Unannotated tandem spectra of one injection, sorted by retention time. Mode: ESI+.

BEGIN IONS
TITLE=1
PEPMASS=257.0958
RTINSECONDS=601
133.080 8
150.977 7
177.113 8
189.163 14
191.071 10
217.883 7
222.859 7
241.156 8
255.155 7
257.099 100
END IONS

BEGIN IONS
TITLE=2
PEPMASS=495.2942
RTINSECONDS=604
158.965 13
226.250 5
226.952 18
233.020 4
234.069 5
270.313 5
362.923 5
373.108 5
493.556 9
495.300 100
END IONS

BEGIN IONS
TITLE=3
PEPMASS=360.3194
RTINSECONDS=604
158.965 16
168.178 4
219.160 4
226.955 18
237.128 4
252.870 5
291.897 5
315.835 5
318.714 8
360.322 100
END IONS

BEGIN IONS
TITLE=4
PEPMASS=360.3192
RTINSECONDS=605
108.923 14
149.027 15
158.965 100
190.895 14
197.088 19
226.953 46
227.955 15
260.909 13
293.212 14
343.200 14
END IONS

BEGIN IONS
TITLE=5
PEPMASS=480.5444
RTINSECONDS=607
117.960 3
156.079 3
257.295 3
270.318 3
271.324 3
315.157 3
464.522 3
477.306 3
478.533 3
480.551 100
END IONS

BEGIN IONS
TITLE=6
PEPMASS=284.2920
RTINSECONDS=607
97.873 9
201.056 7
233.945 6
242.113 6
247.259 6
251.227 5
252.722 5
268.267 6
282.113 5
284.295 100
END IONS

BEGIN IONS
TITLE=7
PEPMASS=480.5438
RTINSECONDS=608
232.131 3
256.298 3
284.335 3
289.160 3
306.894 2
387.202 3
406.140 3
414.258 4
441.321 3
480.551 100
END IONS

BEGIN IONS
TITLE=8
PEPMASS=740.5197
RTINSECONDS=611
158.965 9
379.928 8
401.933 10
469.929 8
564.497 49
565.503 34
566.502 9
601.863 8
677.047 9
740.529 100
END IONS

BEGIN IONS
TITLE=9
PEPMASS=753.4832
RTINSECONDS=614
226.949 4
360.317 4
395.220 3
430.910 5
456.326 3
652.437 3
709.498 4
710.503 4
751.494 6
753.491 100
END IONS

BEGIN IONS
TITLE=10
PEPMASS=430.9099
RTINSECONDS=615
149.020 6
158.964 15
226.888 6
226.951 100
320.861 6
415.252 11
416.253 8
428.298 6
429.162 6
429.317 30
END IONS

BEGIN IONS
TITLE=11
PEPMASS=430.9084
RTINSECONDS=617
158.963 19
226.951 100
228.952 7
362.922 11
428.282 12
428.730 9
429.170 9
429.232 8
429.280 11
429.309 15
END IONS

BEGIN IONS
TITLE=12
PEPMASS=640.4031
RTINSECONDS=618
226.954 39
265.968 29
569.313 52
570.313 31
621.661 33
636.323 100
637.326 77
638.337 31
638.660 45
640.411 93
END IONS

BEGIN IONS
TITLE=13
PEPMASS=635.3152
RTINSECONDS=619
158.963 9
226.950 21
362.925 15
430.916 9
461.234 13
473.240 8
561.285 33
562.292 9
589.286 8
635.322 100
END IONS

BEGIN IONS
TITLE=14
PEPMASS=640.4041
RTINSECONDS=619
265.963 71
283.268 80
352.827 49
435.258 44
502.974 42
540.871 42
566.415 43
569.311 58
637.313 100
638.354 58
END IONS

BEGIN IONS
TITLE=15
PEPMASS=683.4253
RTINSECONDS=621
226.951 12
306.901 8
320.861 10
498.905 9
539.848 8
613.345 16
679.468 9
680.456 10
681.432 11
683.435 100
END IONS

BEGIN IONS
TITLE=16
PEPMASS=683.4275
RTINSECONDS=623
226.955 7
255.167 6
293.174 7
302.292 7
372.969 8
523.625 6
529.819 8
613.345 19
635.307 7
683.430 100
END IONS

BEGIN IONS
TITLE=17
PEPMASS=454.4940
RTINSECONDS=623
127.074 9
140.142 9
184.887 9
226.250 8
254.282 15
258.276 9
304.972 10
327.176 10
420.250 10
454.494 100
END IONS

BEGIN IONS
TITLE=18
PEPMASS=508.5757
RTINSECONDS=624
226.949 3
256.300 2
306.893 2
371.165 1
433.751 2
441.299 2
469.333 1
505.338 1
506.569 3
508.582 100
END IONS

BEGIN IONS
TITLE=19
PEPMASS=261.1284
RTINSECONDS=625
148.925 4
174.122 4
203.090 4
226.939 4
259.066 5
259.089 4
259.115 4
259.150 8
259.281 10
261.131 100
END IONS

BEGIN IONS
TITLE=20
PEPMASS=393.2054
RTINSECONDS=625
149.019 6
158.966 11
189.079 6
226.960 8
349.247 6
362.201 7
391.127 9
391.179 5
391.273 6
393.209 100
END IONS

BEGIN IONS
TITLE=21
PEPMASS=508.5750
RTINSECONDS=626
225.266 3
240.272 3
265.961 3
306.895 4
376.217 3
381.306 3
441.295 3
505.327 4
506.557 5
508.580 100
END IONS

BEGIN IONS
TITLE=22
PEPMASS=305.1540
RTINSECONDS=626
158.974 6
216.891 5
228.865 6
287.193 7
303.105 12
305.157 100
END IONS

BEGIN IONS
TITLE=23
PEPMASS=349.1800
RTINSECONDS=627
309.213 6
318.167 6
346.875 6
347.158 4
347.263 9
349.183 100
END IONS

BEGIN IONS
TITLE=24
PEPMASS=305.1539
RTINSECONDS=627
163.114 66
163.837 74
216.880 79
303.095 79
303.165 100
END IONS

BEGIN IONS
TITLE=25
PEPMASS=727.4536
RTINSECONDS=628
158.967 14
216.925 9
226.952 17
247.168 9
295.944 8
345.253 8
366.224 9
566.879 8
592.810 10
727.453 100
END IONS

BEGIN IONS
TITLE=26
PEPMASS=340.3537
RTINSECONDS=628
116.113 11
136.114 11
153.132 7
175.098 8
271.117 7
320.692 9
337.988 11
338.345 8
340.357 100
END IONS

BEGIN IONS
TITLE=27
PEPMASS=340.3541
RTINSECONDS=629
106.006 4
134.996 4
190.904 4
266.247 3
270.214 4
270.976 4
322.859 4
338.142 4
338.336 4
340.358 100
END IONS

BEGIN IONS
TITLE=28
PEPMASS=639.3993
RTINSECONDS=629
129.990 13
283.265 14
297.243 9
333.950 9
430.859 8
430.913 12
569.309 33
636.319 9
637.846 9
639.406 100
END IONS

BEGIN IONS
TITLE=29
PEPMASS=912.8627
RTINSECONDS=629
158.965 9
336.928 4
417.936 4
490.347 3
494.371 5
494.565 100
495.568 27
495.669 3
496.573 16
522.591 4
END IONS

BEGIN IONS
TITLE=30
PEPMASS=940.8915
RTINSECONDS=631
117.073 2
226.951 11
430.910 4
494.563 3
522.598 100
523.599 30
524.604 5
566.886 3
599.371 3
683.458 3
END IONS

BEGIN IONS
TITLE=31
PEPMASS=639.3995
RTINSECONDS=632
122.096 7
191.066 8
200.957 8
223.016 9
226.953 8
307.135 7
363.927 11
569.305 12
588.385 8
639.408 100
END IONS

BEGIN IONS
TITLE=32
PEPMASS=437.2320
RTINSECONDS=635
184.893 5
253.871 4
265.961 4
320.858 6
321.868 5
369.151 4
371.162 5
434.297 4
435.294 5
437.236 100
END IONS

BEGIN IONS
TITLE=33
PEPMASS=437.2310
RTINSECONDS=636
184.891 16
190.981 9
213.112 7
301.192 9
315.151 7
320.860 9
388.853 8
396.967 8
434.291 8
437.234 100
END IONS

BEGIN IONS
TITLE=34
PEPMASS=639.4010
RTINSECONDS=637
133.089 10
162.050 11
200.960 12
223.096 12
230.983 10
242.931 11
265.960 12
500.927 10
637.381 12
639.406 100
END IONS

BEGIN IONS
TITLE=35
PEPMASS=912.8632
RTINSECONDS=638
226.949 4
234.850 1
294.935 2
441.301 2
494.564 100
495.568 43
495.897 1
496.573 13
497.576 2
911.124 1
END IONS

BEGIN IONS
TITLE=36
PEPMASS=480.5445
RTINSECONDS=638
279.149 4
371.157 5
411.722 4
441.296 100
442.300 14
443.298 6
474.299 6
477.273 4
478.508 4
480.549 94
END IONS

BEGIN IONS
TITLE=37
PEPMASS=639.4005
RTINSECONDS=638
122.098 9
184.885 8
187.062 8
226.950 14
283.264 11
444.864 9
466.062 8
569.318 13
590.723 9
639.404 100
END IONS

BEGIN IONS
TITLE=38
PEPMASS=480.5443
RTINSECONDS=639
152.996 4
226.957 8
242.286 4
256.301 6
376.892 4
411.730 5
439.194 5
441.296 60
442.299 14
480.549 100
END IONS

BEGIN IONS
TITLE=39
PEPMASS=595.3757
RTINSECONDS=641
165.138 13
184.890 19
226.951 16
362.920 14
388.851 11
392.932 10
525.287 21
592.892 10
593.509 10
595.382 100
END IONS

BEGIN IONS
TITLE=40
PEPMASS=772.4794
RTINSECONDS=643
158.963 24
226.950 100
362.925 50
430.915 26
495.570 14
498.905 44
566.884 25
634.886 25
702.861 14
772.490 87
END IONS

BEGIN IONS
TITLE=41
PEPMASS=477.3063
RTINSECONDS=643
184.899 65
243.291 75
256.259 100
270.327 62
337.155 86
361.214 77
362.759 73
475.292 72
475.781 62
477.310 65
END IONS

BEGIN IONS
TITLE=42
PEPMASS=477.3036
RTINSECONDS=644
117.091 35
129.063 35
149.029 50
256.281 37
339.164 40
433.877 39
438.507 44
441.726 44
475.147 62
475.296 100
END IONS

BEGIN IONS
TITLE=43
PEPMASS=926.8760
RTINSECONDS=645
226.951 43
362.921 14
430.911 17
494.567 100
495.568 33
508.581 52
509.583 20
522.591 13
523.595 15
923.010 15
END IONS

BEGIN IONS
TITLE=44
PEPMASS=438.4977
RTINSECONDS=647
284.304 5
285.297 8
305.146 4
315.159 6
349.188 5
406.217 5
434.299 4
436.188 5
436.227 5
438.500 100
END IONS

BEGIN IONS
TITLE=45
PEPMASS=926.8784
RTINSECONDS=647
226.952 31
252.870 10
362.927 10
441.288 10
494.566 100
495.567 43
508.576 30
509.583 14
922.009 27
923.006 21
END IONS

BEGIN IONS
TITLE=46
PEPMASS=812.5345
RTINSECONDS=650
226.954 100
265.956 52
362.925 51
401.934 73
418.274 40
455.319 50
591.900 48
673.886 60
741.879 48
810.582 43
END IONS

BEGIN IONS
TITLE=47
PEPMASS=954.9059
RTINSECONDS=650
158.967 13
226.953 18
362.923 11
470.313 8
494.572 9
522.596 100
523.601 39
524.600 26
592.815 8
910.339 8
END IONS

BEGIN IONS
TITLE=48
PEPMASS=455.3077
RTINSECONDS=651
175.029 4
180.070 4
181.132 5
184.887 4
198.078 4
226.256 4
230.246 4
452.220 6
452.468 6
455.312 100
END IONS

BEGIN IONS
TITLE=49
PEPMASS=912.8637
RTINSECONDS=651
226.952 5
253.063 2
288.923 3
369.166 3
401.269 3
430.915 3
472.899 3
494.566 100
495.568 35
496.568 14
END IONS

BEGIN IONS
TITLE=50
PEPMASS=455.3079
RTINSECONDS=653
252.877 3
315.155 3
320.862 2
329.179 2
413.268 2
436.489 3
453.199 2
453.257 2
453.288 3
455.314 100
END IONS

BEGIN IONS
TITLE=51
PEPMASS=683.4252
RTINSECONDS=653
226.956 10
237.211 7
242.924 7
504.971 8
613.337 8
615.340 9
616.489 8
617.346 8
663.474 9
683.435 100
END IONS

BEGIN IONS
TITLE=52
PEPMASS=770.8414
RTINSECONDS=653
158.963 18
226.952 100
337.111 14
362.923 56
363.930 17
430.912 28
454.496 14
498.901 45
566.886 20
767.530 20
END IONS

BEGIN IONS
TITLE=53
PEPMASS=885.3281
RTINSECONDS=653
226.952 39
352.790 11
430.915 13
454.499 32
455.312 100
456.315 32
494.571 17
522.597 13
523.592 14
882.606 11
END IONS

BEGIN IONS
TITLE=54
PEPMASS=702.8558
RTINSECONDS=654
158.964 28
226.952 100
252.879 16
271.084 22
362.925 42
401.941 12
430.914 80
498.904 31
563.846 10
566.889 32
END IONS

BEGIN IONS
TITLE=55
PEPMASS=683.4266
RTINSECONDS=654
158.965 13
201.076 8
226.955 13
265.851 8
362.920 11
582.394 8
597.322 8
613.341 10
614.343 12
683.434 100
END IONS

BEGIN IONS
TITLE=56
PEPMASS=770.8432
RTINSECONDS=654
158.966 37
226.951 100
265.961 19
362.925 32
430.917 51
498.897 36
566.885 25
567.894 20
634.873 30
770.852 17
END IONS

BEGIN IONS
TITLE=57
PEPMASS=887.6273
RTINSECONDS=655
158.967 24
226.953 11
362.926 16
430.912 10
454.497 16
455.314 100
456.317 43
494.566 11
884.664 10
887.624 10
END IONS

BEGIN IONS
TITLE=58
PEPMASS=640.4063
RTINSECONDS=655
226.950 42
469.916 33
569.313 45
570.325 30
606.395 34
635.608 27
637.412 57
638.411 30
638.673 30
640.411 100
END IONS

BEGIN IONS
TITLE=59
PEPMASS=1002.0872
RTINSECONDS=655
226.954 26
363.931 8
388.857 8
430.963 7
456.854 8
497.317 8
522.595 100
523.599 26
864.764 9
910.320 8
END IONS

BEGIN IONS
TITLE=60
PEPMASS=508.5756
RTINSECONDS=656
254.285 5
256.298 6
282.317 4
395.164 3
433.383 3
441.297 11
488.216 3
506.560 4
506.744 4
508.580 100
END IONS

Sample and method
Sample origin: Cyanobacteria
MS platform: maXis
Preparation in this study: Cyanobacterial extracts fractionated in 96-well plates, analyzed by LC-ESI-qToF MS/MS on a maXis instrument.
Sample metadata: method: LC-ESI-qToF MS/MS, maXis
Dataset: Cyanobacteria
MassIVE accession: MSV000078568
